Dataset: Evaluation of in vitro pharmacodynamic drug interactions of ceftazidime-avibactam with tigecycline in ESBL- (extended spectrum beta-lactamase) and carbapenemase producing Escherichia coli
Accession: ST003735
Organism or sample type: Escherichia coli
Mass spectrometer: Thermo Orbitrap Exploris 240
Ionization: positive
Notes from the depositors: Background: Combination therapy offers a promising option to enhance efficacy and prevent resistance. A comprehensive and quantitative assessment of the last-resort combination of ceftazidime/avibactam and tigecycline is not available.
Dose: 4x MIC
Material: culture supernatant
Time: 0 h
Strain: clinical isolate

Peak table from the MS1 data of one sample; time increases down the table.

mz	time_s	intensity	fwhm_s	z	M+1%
331.2338	721	9.4e5	6	-	-
491.3548	722	5.5e6	5	1	22
84.0807	722	1.3e6	6	-	-
84.0791	722	1.0e6	7	-	-
491.1979	722	9.2e5	5	-	-
268.1630	722	9.1e5	7	-	-
479.2246	722	9.1e5	13	-	-
84.0804	722	7.9e5	14	-	-
61.5457	722	7.4e5	7	-	-
375.2236	723	7.0e6	11	1	21
362.1556	723	4.6e6	7	1	17
247.1785	723	3.7e6	7	1	8
129.1021	723	1.6e6	7	1	7
246.1893	724	2.6e6	7	-	-
423.2237	724	1.1e6	8	1	20
228.1706	724	6.9e5	9	-	-
643.3401	725	1.7e6	9	1	32
299.1000	726	7.0e6	10	1	11
341.2182	726	1.9e6	14	1	21
166.0861	727	5.9e6	55	-	-
86.0963	728	5.0e6	6	-	-
226.0822	728	4.5e6	7	1	10
150.0582	728	3.6e6	34	-	-
259.0923	728	1.9e6	10	1	10
182.0923	728	1.1e6	7	-	-
187.0712	728	8.8e5	6	-	-
303.2025	730	5.6e6	8	1	15
118.0861	731	4.5e6	51	-	-
90.0549	731	3.8e6	6	-	-
404.2027	731	1.1e6	8	1	15
136.5894	731	8.9e5	6	-	-
407.6974	731	6.3e5	9	2	45
316.1866	731	5.9e5	7	1	20
314.1822	731	5.8e5	15	-	-
70.0650	732	4.1e6	31	-	-
191.0662	732	6.7e5	6	-	-
586.3189	732	5.7e5	9	1	44
558.2515	732	8.7e5	6	1	25
424.1826	732	8.3e5	8	1	23
528.2886	732	5.7e5	7	1	29
317.2182	733	4.3e6	7	1	17
90.0549	733	3.6e6	4	-	-
104.0705	733	2.6e6	11	-	-
106.0498	733	1.8e6	33	-	-
328.1853	733	1.2e6	6	2	23
449.1877	733	1.0e6	7	1	17
436.2081	734	2.8e6	10	2	44
373.1716	734	1.2e6	7	1	19
333.1920	734	7.5e5	6	-	-
86.0963	736	4.7e6	4	-	-
274.1948	737	2.8e6	9	-	-
274.1998	737	1.3e6	8	-	-
446.2608	737	1.1e6	19	1	23
90.0548	738	3.6e6	16	-	-
217.0818	738	1.8e6	7	1	10
74.0599	738	1.2e6	81	-	-
257.0746	738	6.7e5	7	-	-
234.1085	738	6.0e5	7	1	20
547.3670	739	4.4e6	6	1	22
400.2301	739	3.7e6	9	1	18
72.0794	739	1.1e6	8	-	-
68.5473	739	9.0e5	8	-	-
296.1687	739	6.5e5	8	-	-
175.1189	739	6.1e5	8	-	-
116.0719	741	7.4e5	7	-	-
322.1871	742	6.1e6	7	1	15
193.0818	742	3.4e6	7	1	6
104.0705	742	2.2e6	16	-	-
695.3407	742	2.2e6	14	2	63
561.7800	742	1.2e6	8	-	-
407.2287	743	4.3e6	7	1	22
150.0582	743	3.1e6	15	-	-
421.1861	743	1.0e6	6	1	24
170.0923	743	7.5e5	7	-	-
60.0443	743	7.1e5	47	-	-
365.1852	744	1.2e6	7	1	15
343.2087	744	8.1e5	6	-	-
345.2243	744	6.7e5	7	-	-
460.3127	745	3.7e6	8	1	28
267.1338	745	3.3e6	6	1	16
767.4037	745	8.6e5	9	1	38
525.7695	745	7.8e5	11	2	54
110.0712	745	6.6e5	9	-	-
384.2058	745	6.4e5	9	2	33
136.5893	746	1.3e6	3	-	-
299.0847	746	9.6e5	6	-	-
267.1582	746	7.8e5	10	-	-
429.2455	746	7.1e5	11	-	-
362.1556	747	4.2e6	6	1	19
241.0819	747	1.8e6	5	1	12
542.2564	747	1.1e6	7	-	-
553.1984	747	9.9e5	5	-	-
226.1550	747	7.5e5	9	1	14
389.2141	747	5.8e5	7	-	-
497.2590	748	1.6e6	12	1	18
161.1284	748	9.2e5	6	-	-
556.3197	748	7.4e5	7	1	26
432.1723	748	7.0e5	7	-	-
278.6636	749	2.3e6	7	2	26
176.0553	749	2.3e6	7	1	8
88.0392	749	8.6e5	9	-	-
257.1426	749	7.1e5	7	2	19
415.2189	749	6.8e5	9	-	-
70.0638	749	6.2e5	8	-	-
175.1189	750	2.9e6	5	1	6
227.1138	750	2.2e6	7	1	9
431.1884	750	7.2e5	9	1	25
294.1810	751	4.0e6	6	1	17
70.0650	751	3.8e6	20	-	-
137.0911	751	1.9e6	6	-	-
273.1688	751	1.8e6	6	1	10
133.5841	751	1.1e6	12	-	-
239.1138	751	5.7e5	8	-	-
378.1506	752	2.4e6	6	1	21
191.0662	752	1.8e6	7	-	-
497.7606	752	7.4e5	11	-	-
147.1127	753	9.5e5	11	-	-
221.0768	753	6.5e5	6	-	-
420.2222	753	6.3e5	7	2	44
382.1720	753	6.2e5	14	1	25
228.1706	754	3.5e6	8	1	12
247.1785	754	2.3e6	6	1	8
562.2777	754	1.2e6	12	2	65
217.0818	755	5.8e6	6	1	10
235.0924	755	3.3e6	6	1	8
517.7722	755	2.1e6	7	2	58
120.0806	755	1.4e6	206	-	-
403.2298	755	1.0e6	7	1	21
348.1400	755	9.7e5	7	1	18
72.0794	755	9.1e5	9	-	-
129.1021	755	7.8e5	12	-	-
84.0807	755	5.9e5	24	-	-
72.0807	756	3.4e6	57	-	-
404.2026	756	3.1e6	7	1	21
360.1400	756	8.3e5	6	-	-
120.0654	757	2.9e6	29	-	-
361.2080	758	7.0e6	7	1	17
303.2025	758	9.2e5	9	-	-
547.2606	758	6.7e5	6	1	22
372.2240	758	3.0e6	10	1	16
192.0866	759	3.0e6	10	1	8
373.1716	759	7.5e5	6	1	18
386.2398	761	7.1e5	7	1	24
415.2116	761	5.9e5	9	2	43
395.2037	762	1.5e6	7	1	17
314.1709	762	1.0e6	8	1	21
157.1083	762	9.3e5	6	-	-
519.2596	762	9.3e5	6	2	41
245.1132	762	5.8e5	11	-	-
425.2618	763	3.5e6	10	1	18
334.1797	763	1.6e6	10	2	29
532.2672	763	1.1e6	9	2	44
483.2434	763	8.3e5	15	2	43
727.8882	763	7.5e5	16	2	71
456.7245	763	6.6e5	8	2	50
325.1392	763	6.0e5	6	-	-
247.1398	764	6.6e5	6	-	-
411.2237	765	4.9e6	8	1	22
70.0650	765	4.4e6	26	-	-
118.0861	765	4.3e6	6	-	-
90.0548	765	3.5e6	10	-	-
386.1322	765	1.1e6	8	1	13
188.1757	765	9.9e5	7	1	10
347.2287	765	7.5e5	9	1	21
329.1930	766	5.9e5	8	-	-
226.1550	767	5.7e6	6	1	12
245.1629	767	3.0e6	6	1	8
407.1958	768	2.1e6	8	1	19
70.0638	768	1.7e6	6	-	-
506.2454	768	1.3e6	5	1	21
122.5863	768	1.2e6	7	-	-
84.0807	768	6.9e5	6	-	-
487.3236	768	5.9e5	6	1	20
129.1021	768	5.7e5	5	-	-
415.2187	769	1.2e6	6	1	15
303.1120	769	1.2e6	8	1	15
118.0861	769	4.1e6	19	-	-
104.0705	769	2.1e6	29	-	-
262.1395	769	7.2e5	6	-	-
271.1036	769	6.1e5	6	-	-
625.8093	769	6.0e5	11	2	66
421.1863	770	2.0e6	6	1	18
367.1975	770	1.5e6	5	1	19
267.1087	770	1.2e6	8	1	12
102.0548	770	7.8e5	116	-	-
532.2835	770	7.6e5	6	1	21
590.7883	770	7.1e5	8	2	44
393.1802	770	5.9e5	6	-	-
106.0498	771	1.5e6	46	-	-
212.0665	771	7.6e5	7	-	-
245.0767	775	1.3e6	6	1	9
258.1447	775	5.8e5	8	-	-
386.2145	776	1.8e6	6	1	18
374.2146	776	1.4e6	6	1	10
416.7479	776	6.7e5	8	2	30
310.1872	777	4.3e6	5	1	17
257.1244	777	2.1e6	6	1	10
311.1236	777	1.4e6	5	1	14
227.1137	777	1.3e6	6	1	12
158.0921	777	1.2e6	4	-	-
